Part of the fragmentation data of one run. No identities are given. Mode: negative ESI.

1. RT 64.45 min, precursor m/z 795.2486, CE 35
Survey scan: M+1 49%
up to 5%: m/z 308.9789; 544.2078; 570.3624; 632.5127; 663.0826; 692.8135; 726.9293; 763.7205
5 to 25%: m/z 454.4423; 463.7832; 587.2880; 690.9536; 710.0541; 731.0594; 747.8947; 749.2012; 772.9771; 777.5397
over 60%: m/z 751.2297

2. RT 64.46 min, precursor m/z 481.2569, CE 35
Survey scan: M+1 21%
up to 5%: m/z 226.9907; 330.9511; 462.6843
5 to 25%: m/z 153.0417; 253.1922
over 60%: m/z 245.0641

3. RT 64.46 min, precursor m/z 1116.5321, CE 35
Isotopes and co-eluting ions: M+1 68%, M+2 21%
up to 5%: m/z 328.1012; 615.0721; 691.4007; 707.3203; 725.4397; 726.2201; 733.2673; 838.3280; 839.4208; 856.4070; 902.2008; 955.5873; 976.6028; 990.4438; 1056.0298
5 to 25%: m/z 326.9447; 708.3455; 752.3777; 855.7371; 969.4567; 985.4268; 986.4609; 1011.4878; 1056.6379; 1072.6687; 1073.4861; 1098.2998
25 to 60%: m/z 1012.4669; 1029.6057
over 60%: m/z 1030.5452; 1099.5282

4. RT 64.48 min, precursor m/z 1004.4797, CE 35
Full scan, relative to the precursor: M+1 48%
up to 5%: m/z 290.1381; 985.4485
5 to 25%: m/z 306.0547; 942.2996; 986.2711
over 60%: m/z 308.2103

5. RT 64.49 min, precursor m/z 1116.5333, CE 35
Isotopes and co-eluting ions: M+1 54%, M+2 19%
up to 5%: m/z 397.1961; 415.2618; 688.9442; 690.0394; 706.1940; 708.3818; 723.4467; 733.1876; 812.4495; 856.4438; 902.6790; 954.4120; 968.3586; 984.6077; 989.5558; 995.5087; 1036.7397; 1037.5127; 1099.3829
5 to 25%: m/z 327.2907; 707.4001; 725.4595; 751.3379; 838.4131; 985.4714; 1027.7771; 1055.4089; 1071.5601; 1072.4561; 1097.3589
25 to 60%: m/z 1010.8828; 1028.8088
over 60%: m/z 1011.5378; 1029.5637; 1098.3907

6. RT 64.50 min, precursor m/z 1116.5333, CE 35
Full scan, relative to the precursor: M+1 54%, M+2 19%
up to 5%: m/z 310.1243; 328.3641; 352.9218; 471.2230; 546.7633; 564.3224; 690.1797; 709.3865; 725.2399; 750.9537; 751.5566; 838.3286; 839.2711; 857.5066; 903.3700; 1028.3296; 1055.6554
5 to 25%: m/z 327.2079; 707.4434; 708.3627; 726.3331; 752.2484; 856.2883; 969.5692; 985.7500; 986.4521; 996.6089; 1056.4938; 1072.5938; 1073.5234
25 to 60%: m/z 1011.4928; 1029.5920; 1098.4613
over 60%: m/z 1012.4908; 1030.5107; 1099.4563

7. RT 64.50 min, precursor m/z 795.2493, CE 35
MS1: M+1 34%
up to 5%: m/z 224.2694; 565.0173; 606.2809; 616.4937; 640.1398; 691.2602; 697.1810; 710.2231; 721.4293; 722.4739; 734.7244; 745.2353; 751.8141; 770.0014
5 to 25%: m/z 587.2866; 708.5593; 748.3992; 757.3264; 773.0167; 776.3460; 777.4177
25 to 60%: m/z 731.0729
over 60%: m/z 751.0998

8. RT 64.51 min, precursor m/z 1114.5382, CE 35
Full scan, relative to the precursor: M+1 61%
up to 5%: m/z 351.3556; 397.0711; 836.3191; 854.0328; 917.3729; 966.4249; 995.5895; 1035.3475
5 to 25%: m/z 325.1022; 705.4215; 706.3137; 723.4140; 749.0973; 841.4098; 983.4204; 1053.4058; 1070.4487
25 to 60%: m/z 1009.3872
over 60%: m/z 1027.4683; 1096.3594

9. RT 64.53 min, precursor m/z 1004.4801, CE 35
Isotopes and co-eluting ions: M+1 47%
up to 5%: m/z 306.9683; 748.0573; 917.7750
5 to 25%: m/z 290.0505; 306.2122; 942.1692; 986.3884
over 60%: m/z 308.1407

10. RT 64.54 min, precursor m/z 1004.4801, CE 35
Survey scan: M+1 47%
up to 5%: m/z 290.0507; 559.1610; 565.2328; 679.1195; 744.7963; 793.9951; 905.2186; 919.3105; 942.4817
5 to 25%: m/z 917.2090; 943.3643; 985.8396; 987.3672
25 to 60%: m/z 309.1697
over 60%: m/z 308.1304

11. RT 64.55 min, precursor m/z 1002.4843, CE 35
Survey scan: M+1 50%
up to 5%: m/z 288.2128; 433.0626; 840.4341; 878.2550
5 to 25%: m/z 940.4229; 966.4795; 980.3279; 984.4127
over 60%: m/z 306.0957

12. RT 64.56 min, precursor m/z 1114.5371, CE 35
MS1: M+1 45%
up to 5%: m/z 543.2236; 706.5606; 723.3389; 731.3750; 854.2755; 952.5968
5 to 25%: m/z 325.1208; 705.4325; 749.1479; 983.4521; 1053.3137; 1070.4818; 1095.8894; 1105.2096
25 to 60%: m/z 1009.4973
over 60%: m/z 1027.4177; 1096.4973

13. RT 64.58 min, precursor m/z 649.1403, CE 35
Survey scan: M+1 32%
up to 5%: m/z 630.3143; 631.2012
over 60%: m/z 605.1654

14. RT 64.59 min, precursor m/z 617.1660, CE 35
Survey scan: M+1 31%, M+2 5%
up to 5%: m/z 289.1858; 423.2532
5 to 25%: m/z 453.1230; 471.2169
25 to 60%: m/z 573.2805
over 60%: m/z 409.1622

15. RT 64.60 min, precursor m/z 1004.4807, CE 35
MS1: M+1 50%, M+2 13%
up to 5%: m/z 299.1309; 651.2012; 794.4292; 850.6318; 879.8729; 915.5443; 917.3263; 918.6240; 921.3474
5 to 25%: m/z 290.0472; 309.1455; 459.4238; 657.1902; 724.1851; 803.7844; 943.4170; 959.0365; 961.0520
25 to 60%: m/z 986.2070; 987.2744
over 60%: m/z 308.2175

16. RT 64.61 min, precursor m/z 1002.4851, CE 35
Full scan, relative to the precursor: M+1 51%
up to 5%: m/z 763.9565; 783.3667; 916.0393; 917.8217; 928.8030; 966.2615
5 to 25%: m/z 306.7134; 474.9551; 564.1031; 648.5927; 940.4924; 984.3395
over 60%: m/z 306.0550

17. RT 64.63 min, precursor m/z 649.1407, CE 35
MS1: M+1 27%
up to 5%: m/z 447.1434; 630.2076
5 to 25%: m/z 631.3010
over 60%: m/z 605.1818

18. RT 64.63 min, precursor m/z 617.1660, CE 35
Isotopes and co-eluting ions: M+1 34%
up to 5%: m/z 471.1826
5 to 25%: m/z 289.1475; 453.1620
25 to 60%: m/z 573.1887
over 60%: m/z 409.1804

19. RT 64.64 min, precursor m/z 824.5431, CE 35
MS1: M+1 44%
up to 5%: m/z 407.2144; 587.2540; 761.5568; 781.2050
5 to 25%: m/z 764.7310; 779.1168; 779.8685
over 60%: m/z 765.5269

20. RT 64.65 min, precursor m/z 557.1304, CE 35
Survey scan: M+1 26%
up to 5%: m/z 349.1811; 471.1151; 539.3246
over 60%: m/z 513.2011

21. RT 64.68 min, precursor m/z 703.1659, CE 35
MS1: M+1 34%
up to 5%: m/z 615.2325; 617.1177
5 to 25%: m/z 451.2277
over 60%: m/z 659.0928

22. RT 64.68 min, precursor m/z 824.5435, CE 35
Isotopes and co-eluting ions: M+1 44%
up to 5%: m/z 780.0787; 802.8364
5 to 25%: m/z 779.4715; 781.4384
over 60%: m/z 765.4158

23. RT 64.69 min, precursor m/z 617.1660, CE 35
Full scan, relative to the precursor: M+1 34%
up to 5%: m/z 289.2529; 415.3646; 423.0012; 555.5847; 572.4327; 587.1107; 599.7715
5 to 25%: m/z 453.2394; 454.2181; 472.1371
25 to 60%: m/z 409.1187
over 60%: m/z 410.2493; 574.1675

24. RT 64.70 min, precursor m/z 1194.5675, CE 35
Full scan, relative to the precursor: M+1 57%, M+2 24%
5 to 25%: m/z 890.2739; 1043.3606; 1174.9333
25 to 60%: m/z 1121.9973; 1194.5646
over 60%: m/z 1132.4790; 1176.4814

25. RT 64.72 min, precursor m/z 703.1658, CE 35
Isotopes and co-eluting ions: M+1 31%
up to 5%: m/z 615.2838
5 to 25%: m/z 451.1105
over 60%: m/z 659.0737

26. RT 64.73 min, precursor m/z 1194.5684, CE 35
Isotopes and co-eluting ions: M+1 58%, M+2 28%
5 to 25%: m/z 563.1851; 863.1890; 983.0542; 1114.2627; 1156.4452; 1162.5681; 1174.8635
25 to 60%: m/z 851.8656; 885.6792; 1038.7548; 1107.6631
over 60%: m/z 1132.5079; 1176.3365

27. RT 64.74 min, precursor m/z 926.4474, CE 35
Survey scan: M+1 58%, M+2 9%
up to 5%: m/z 266.1390; 309.3086; 334.7054; 335.3141; 352.3595; 453.3932; 536.7288; 676.2292; 857.5948
5 to 25%: m/z 545.2705; 546.3159; 563.2535; 589.3354; 694.4325; 795.6203; 837.2800; 865.1147
25 to 60%: m/z 327.2233; 821.5428; 882.3357; 908.2853
over 60%: m/z 839.4729

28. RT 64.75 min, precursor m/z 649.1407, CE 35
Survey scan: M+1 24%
up to 5%: m/z 253.9653; 387.1372; 504.0500; 540.3035; 574.1241; 578.4099; 588.1968; 597.5948; 604.6111; 613.9800; 632.5843
5 to 25%: m/z 595.4415; 603.6868; 631.4306
over 60%: m/z 606.1833

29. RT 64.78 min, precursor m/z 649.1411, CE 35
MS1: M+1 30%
up to 5%: m/z 323.1562; 391.4404; 418.1555; 430.3784; 452.5123; 474.4085; 489.2083; 559.9758; 564.2603; 567.2844; 569.5157; 582.4311; 587.9595; 592.3994; 596.1544; 608.3748; 613.4064; 621.8133; 634.2380
5 to 25%: m/z 319.1167; 393.0394; 485.7235; 494.7921; 500.2319; 555.8889; 588.9360; 603.5276; 604.4158; 605.2703; 627.8159; 630.9044; 631.6161; 632.3373
over 60%: m/z 606.2957

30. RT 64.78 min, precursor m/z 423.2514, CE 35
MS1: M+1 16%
over 60%: m/z 255.2382

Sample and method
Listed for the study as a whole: Petroselinum crispum, blank sample
MS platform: LTQ-FT (Thermo Fisher Scientific)
Run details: cultivar: Paramount; tissue: shoot; treatment: greenhouse grown, 34S labeled; organism: Petroselinum crispum
Project: LC-MS analysis of parsley
